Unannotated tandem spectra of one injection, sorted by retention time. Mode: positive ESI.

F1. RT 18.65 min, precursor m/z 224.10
(162.865,6)
(164.020,3)
(164.944,5)
(176.993,28)
(178.008,100)
(182.942,6)
(205.053,7)
(206.018,10)

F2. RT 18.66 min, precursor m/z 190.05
(119.011,3)
(130.037,2)
(133.121,11)
(133.969,2)
(135.111,3)
(144.133,5)
(144.936,4)
(146.182,4)
(147.055,5)
(147.970,12)
(148.945,100)
(160.993,8)
(162.207,12)
(163.124,3)
(172.022,23)
(173.104,9)

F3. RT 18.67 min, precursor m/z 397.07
(159.081,2)
(235.170,3)
(237.059,2)
(251.103,4)
(252.224,7)
(269.180,3)
(291.053,3)
(306.866,2)
(333.149,5)
(338.922,13)
(351.189,14)
(353.156,7)
(361.145,9)
(365.103,3)
(369.333,2)
(378.073,8)
(378.977,100)
(380.121,2)

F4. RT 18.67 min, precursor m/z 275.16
(137.105,10)
(173.128,4)
(187.222,4)
(199.254,4)
(201.140,8)
(204.956,6)
(211.095,6)
(215.186,11)
(217.139,4)
(218.947,9)
(229.093,24)
(230.038,7)
(231.218,4)
(233.210,13)
(239.044,16)
(245.097,7)
(246.977,19)
(257.102,100)

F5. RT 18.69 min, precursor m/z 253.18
(110.905,2)
(175.089,3)
(197.019,3)
(207.074,11)
(211.166,2)
(217.132,25)
(225.133,2)
(235.102,100)

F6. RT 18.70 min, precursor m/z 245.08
(146.995,7)
(161.074,7)
(163.050,10)
(175.076,21)
(185.010,21)
(189.067,21)
(190.964,6)
(199.099,30)
(201.156,13)
(202.087,7)
(203.095,46)
(209.055,13)
(215.189,10)
(217.136,51)
(226.230,7)
(227.085,100)
(228.130,29)
(229.187,7)

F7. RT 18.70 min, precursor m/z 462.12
(298.192,5)
(315.390,8)
(316.169,11)
(334.086,8)
(335.244,5)
(381.176,6)
(399.103,10)
(402.192,6)
(415.053,5)
(416.224,6)
(417.305,9)
(419.066,5)
(425.151,23)
(426.055,23)
(427.128,10)
(443.031,100)
(444.144,66)
(444.988,29)

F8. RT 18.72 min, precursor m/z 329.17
(157.178,2)
(175.018,3)
(245.056,3)
(251.235,3)
(255.237,3)
(265.101,3)
(267.235,4)
(269.169,4)
(283.117,13)
(285.229,4)
(286.966,3)
(293.032,10)
(301.211,3)
(311.055,100)
(312.179,3)

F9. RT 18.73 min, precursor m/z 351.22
(205.184,3)
(217.227,3)
(219.030,2)
(221.171,3)
(223.185,4)
(239.197,3)
(263.038,4)
(277.169,5)
(287.102,5)
(289.253,2)
(291.096,10)
(297.173,5)
(305.209,14)
(307.322,3)
(315.147,21)
(323.197,5)
(333.111,100)
(334.163,6)

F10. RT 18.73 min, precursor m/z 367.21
(240.111,4)
(307.156,3)
(309.131,3)
(320.241,4)
(321.209,14)
(322.046,3)
(323.225,6)
(324.262,4)
(331.132,18)
(335.105,5)
(337.172,8)
(338.132,6)
(348.002,5)
(349.110,72)
(350.109,7)
(351.126,3)
(352.150,100)
(353.145,23)

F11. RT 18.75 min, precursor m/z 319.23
(135.074,5)
(156.958,4)
(173.032,3)
(181.182,6)
(183.235,7)
(189.079,5)
(191.165,5)
(197.132,12)
(209.050,6)
(223.123,9)
(225.088,5)
(241.127,10)
(255.143,9)
(259.090,3)
(265.162,9)
(273.149,8)
(283.119,38)
(301.205,100)

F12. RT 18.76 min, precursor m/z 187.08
(90.956,10)
(99.056,9)
(104.998,12)
(114.843,10)
(124.929,15)
(125.869,9)
(130.037,7)
(131.084,100)
(141.018,40)
(143.188,10)
(143.950,33)
(145.035,53)
(145.914,29)
(157.951,6)
(159.157,98)
(168.954,83)
(169.936,14)
(172.064,16)

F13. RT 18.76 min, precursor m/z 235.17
(135.023,10)
(149.144,5)
(151.179,3)
(157.144,3)
(161.102,9)
(163.106,6)
(165.083,3)
(175.035,23)
(177.110,6)
(178.968,42)
(189.148,15)
(193.091,16)
(199.057,7)
(203.067,5)
(207.104,16)
(214.128,3)
(216.980,100)
(218.000,4)

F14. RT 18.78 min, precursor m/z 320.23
(136.178,4)
(182.040,3)
(184.192,3)
(190.141,5)
(192.131,4)
(198.088,6)
(209.157,3)
(210.116,4)
(224.087,9)
(226.121,7)
(241.083,3)
(242.212,10)
(256.140,8)
(266.194,12)
(274.048,4)
(284.158,45)
(302.181,100)
(302.966,4)

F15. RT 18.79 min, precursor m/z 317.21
(189.089,5)
(213.265,5)
(215.127,3)
(217.159,4)
(229.115,4)
(235.101,5)
(239.264,7)
(243.083,8)
(253.071,13)
(257.035,11)
(261.060,6)
(271.042,30)
(273.089,3)
(275.246,5)
(281.179,17)
(289.014,5)
(299.107,100)
(300.017,6)

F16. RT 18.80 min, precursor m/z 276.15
(135.153,3)
(157.964,4)
(178.093,4)
(180.116,4)
(202.072,9)
(206.087,4)
(214.196,5)
(216.192,13)
(217.067,8)
(218.230,5)
(230.155,18)
(232.153,9)
(233.084,6)
(240.152,9)
(244.043,14)
(248.206,13)
(258.055,100)
(259.150,10)

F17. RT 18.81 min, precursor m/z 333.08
(207.139,3)
(223.062,3)
(229.156,3)
(241.217,3)
(245.176,4)
(253.010,3)
(269.238,5)
(271.061,8)
(273.096,5)
(275.207,4)
(286.239,3)
(287.114,19)
(289.171,4)
(297.276,20)
(305.175,9)
(314.015,5)
(315.185,100)
(316.088,4)

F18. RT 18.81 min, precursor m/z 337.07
(191.046,16)
(203.030,7)
(204.131,6)
(221.012,6)
(227.241,7)
(244.086,6)
(247.151,8)
(263.126,24)
(264.311,6)
(272.219,7)
(273.107,6)
(277.136,7)
(290.110,7)
(291.168,14)
(301.242,17)
(318.238,22)
(319.077,100)
(320.201,6)

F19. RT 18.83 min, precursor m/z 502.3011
(213.205,6)
(231.119,14)
(255.171,8)
(263.021,6)
(323.151,70)
(375.203,14)
(384.131,8)
(387.185,10)
(439.057,9)
(448.288,6)
(455.943,10)
(457.195,13)
(458.153,23)
(466.133,24)
(467.241,16)
(483.668,9)
(484.208,100)
(484.932,52)

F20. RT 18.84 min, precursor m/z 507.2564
(259.283,4)
(345.284,5)
(361.230,4)
(379.291,4)
(380.113,5)
(407.063,3)
(425.355,8)
(433.124,4)
(443.171,8)
(444.257,7)
(445.239,6)
(447.420,5)
(461.201,8)
(461.943,7)
(463.061,9)
(471.117,20)
(489.136,100)
(490.218,14)

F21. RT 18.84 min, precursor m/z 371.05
(159.045,7)
(187.059,83)
(187.974,6)
(211.034,8)
(215.187,19)
(225.021,18)
(226.123,8)
(227.106,19)
(229.081,53)
(243.116,64)
(244.244,80)
(307.304,9)
(311.006,11)
(315.009,17)
(325.184,28)
(335.063,13)
(352.116,26)
(353.059,100)

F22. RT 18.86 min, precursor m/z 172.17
(73.993,2)
(89.006,3)
(116.047,37)
(130.034,100)
(130.823,2)
(153.998,6)

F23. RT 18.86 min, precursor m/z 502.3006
(231.174,4)
(255.283,3)
(323.064,4)
(324.229,6)
(329.214,5)
(375.242,21)
(387.283,7)
(421.393,5)
(439.359,6)
(440.144,3)
(443.371,3)
(456.988,7)
(458.151,5)
(458.976,5)
(467.096,17)
(467.983,7)
(485.144,100)
(485.958,7)

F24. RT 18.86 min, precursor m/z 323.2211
(133.171,4)
(195.081,3)
(203.165,5)
(213.192,19)
(215.199,3)
(231.148,43)
(249.246,6)
(259.139,6)
(261.121,6)
(263.266,6)
(264.953,4)
(277.118,11)
(279.177,5)
(287.160,10)
(293.074,4)
(295.243,3)
(305.083,100)
(306.277,8)

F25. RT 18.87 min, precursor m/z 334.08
(214.059,6)
(219.077,8)
(247.126,8)
(256.126,8)
(269.131,7)
(270.058,8)
(271.083,10)
(272.031,10)
(273.188,9)
(277.143,8)
(287.168,12)
(288.234,15)
(289.078,12)
(297.260,13)
(298.123,24)
(315.136,95)
(316.125,100)
(317.033,20)

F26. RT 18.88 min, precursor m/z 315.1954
(158.990,2)
(173.137,3)
(227.217,3)
(229.153,3)
(241.118,8)
(251.106,5)
(255.153,5)
(257.172,3)
(259.177,5)
(269.165,17)
(271.150,3)
(273.124,4)
(279.124,7)
(287.138,5)
(297.092,100)
(298.088,11)

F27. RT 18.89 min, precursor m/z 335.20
(191.020,17)
(203.003,19)
(217.089,26)
(226.160,25)
(229.206,15)
(231.134,22)
(245.178,22)
(257.068,12)
(259.169,10)
(263.114,11)
(270.152,10)
(271.131,45)
(275.096,15)
(284.100,23)
(288.089,16)
(289.034,37)
(299.139,28)
(317.150,100)

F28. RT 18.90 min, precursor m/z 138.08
(82.035,3)
(96.057,100)
(109.081,11)
(110.008,26)
(111.111,22)
(119.944,58)
(121.147,46)
(123.052,4)

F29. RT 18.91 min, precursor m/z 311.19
(118.993,4)
(131.008,3)
(157.018,25)
(174.886,19)
(236.976,23)
(255.045,33)
(265.205,4)
(275.176,2)
(283.136,2)
(293.068,100)

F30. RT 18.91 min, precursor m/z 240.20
(110.889,9)
(128.066,11)
(130.064,100)
(222.068,8)
(223.127,7)

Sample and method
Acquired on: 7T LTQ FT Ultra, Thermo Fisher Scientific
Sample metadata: method: reverse phase LC, positive ESI, FT-ICR; run type: pooled QC
Study: MetaboLights MTBLS281 - GNPS Sponge exhalent seawater contains a unique chemical profile of dissolved organic matter
